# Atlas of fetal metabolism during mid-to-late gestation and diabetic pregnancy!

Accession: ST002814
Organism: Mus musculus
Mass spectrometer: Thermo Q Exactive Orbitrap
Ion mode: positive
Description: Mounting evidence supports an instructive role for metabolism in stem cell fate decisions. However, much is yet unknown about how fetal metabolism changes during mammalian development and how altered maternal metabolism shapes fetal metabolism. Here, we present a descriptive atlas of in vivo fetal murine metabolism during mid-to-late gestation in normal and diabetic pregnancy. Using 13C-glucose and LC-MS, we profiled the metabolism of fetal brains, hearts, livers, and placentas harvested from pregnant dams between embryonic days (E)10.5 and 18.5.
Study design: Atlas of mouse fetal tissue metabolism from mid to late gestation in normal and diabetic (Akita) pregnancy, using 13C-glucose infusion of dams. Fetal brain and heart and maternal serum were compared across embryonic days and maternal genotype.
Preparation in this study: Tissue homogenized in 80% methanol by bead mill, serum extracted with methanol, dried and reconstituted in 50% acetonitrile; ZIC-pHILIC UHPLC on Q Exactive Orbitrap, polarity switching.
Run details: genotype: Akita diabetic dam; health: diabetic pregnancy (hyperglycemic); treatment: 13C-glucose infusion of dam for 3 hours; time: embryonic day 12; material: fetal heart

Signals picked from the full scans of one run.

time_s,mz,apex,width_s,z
1189,300.8403,1.7e4,31,-
1189,212.9112,9.8e3,34,-
1189,220.8891,9.3e3,24,-
1189,112.9312,8.5e3,76,-
1189,157.9792,8.2e3,76,-
1189,371.9880,7.7e3,38,-
1189,360.8279,7.6e3,38,-
1189,282.8798,7.4e3,34,-
1189,304.8617,7.1e3,21,-
1189,406.8005,6.7e3,21,-
1189,187.1321,5.3e3,38,-
1189,99.0555,4.7e3,111,-
1189,260.8813,4.1e3,14,-
1192,137.9799,2.0e4,80,-
1192,153.9574,1.9e4,83,-
1192,516.8416,8.4e3,45,-
1192,316.8673,7.4e3,21,-
1192,461.1368,5.7e3,28,-
1196,209.0683,5.3e4,73,-
1196,156.9451,3.2e4,38,-
1196,202.9174,2.7e4,35,-
1196,272.0320,2.6e4,35,-
1196,222.9165,2.2e4,32,-
1196,142.0262,1.9e4,66,-
1196,258.8834,1.7e4,31,-
1196,219.9288,1.4e4,39,-
1196,228.0060,1.3e4,31,-
1196,500.8680,1.2e4,32,-
1196,200.9349,1.1e4,35,-
1196,244.9245,1.0e4,42,-
1196,211.9567,1.0e4,35,-
1196,196.9375,8.5e3,45,-
1196,394.8440,8.4e3,18,-
1196,235.9562,7.5e3,49,-
1196,182.9486,6.8e3,21,-
1196,344.8547,5.8e3,21,-
1196,152.9233,5.7e3,21,-
1196,112.9798,5.5e3,21,-
1200,218.8950,3.6e4,35,-
1200,178.9025,2.6e4,35,-
1200,136.9459,1.9e4,39,-
1200,284.8663,1.7e4,39,-
1200,158.9216,1.6e4,39,-
1200,242.9095,1.5e4,35,-
1200,180.9036,1.5e4,39,-
1200,234.9220,1.2e4,28,-
1200,266.9063,1.0e4,39,-
1200,308.8812,8.6e3,39,-
1200,312.0244,8.4e3,32,-
1200,204.9150,8.1e3,25,-
1200,312.8990,7.4e3,28,-
1200,356.0141,7.0e3,25,-
1200,356.8882,6.8e3,32,-
1200,290.9090,6.7e3,21,-
1200,228.9094,6.4e3,25,-
1200,300.8936,6.4e3,25,-
1200,296.8841,5.2e3,28,-
1200,290.8831,4.8e3,21,-
1200,377.9957,4.7e3,18,-
1200,344.8832,4.2e3,21,-
1203,250.8908,1.8e4,32,-
1203,312.8907,1.1e4,32,-
1203,278.9115,8.1e3,32,-
1203,289.9330,6.6e3,25,-
1203,134.0808,5.4e3,191,-
1203,83.0608,4.4e3,63,-
1203,172.1093,4.3e3,21,-
1207,378.8713,7.7e3,94,-
1207,334.8728,6.0e3,18,-
1207,124.0406,5.3e3,55,-
1207,322.9019,5.0e3,38,-
1207,183.1375,4.9e3,83,-
1207,353.2056,3.8e3,46,-
1210,226.1070,5.7e3,56,-
1210,175.1186,4.8e3,56,-
1210,447.3450,4.6e3,38,-
1210,171.1200,4.2e3,18,-
1210,160.1077,3.9e3,18,-
1214,111.0805,4.5e3,73,-
1217,168.9456,6.0e4,196,-
1217,212.1297,5.9e4,42,-
1217,234.9172,1.4e4,132,-
1217,250.9324,1.4e4,159,-
1217,484.8936,1.3e4,156,-
1217,296.9169,9.8e3,115,-
1217,154.0858,4.9e3,152,-
1217,236.1120,4.4e3,56,-
1217,165.0700,4.1e3,38,-
1221,128.9533,1.2e5,196,-
1221,212.1788,3.6e4,25,-
1221,184.9608,1.5e4,170,-
1221,422.8623,5.1e3,139,-
1221,118.0819,3.9e3,42,-
1224,212.0615,6.2e4,31,-
1224,212.1366,2.5e4,35,-
1224,212.0534,1.9e4,38,-
1224,212.0743,1.9e4,52,-
1224,292.9071,9.0e3,129,-
1228,328.9092,7.7e3,159,-
1228,342.1687,4.4e3,108,-
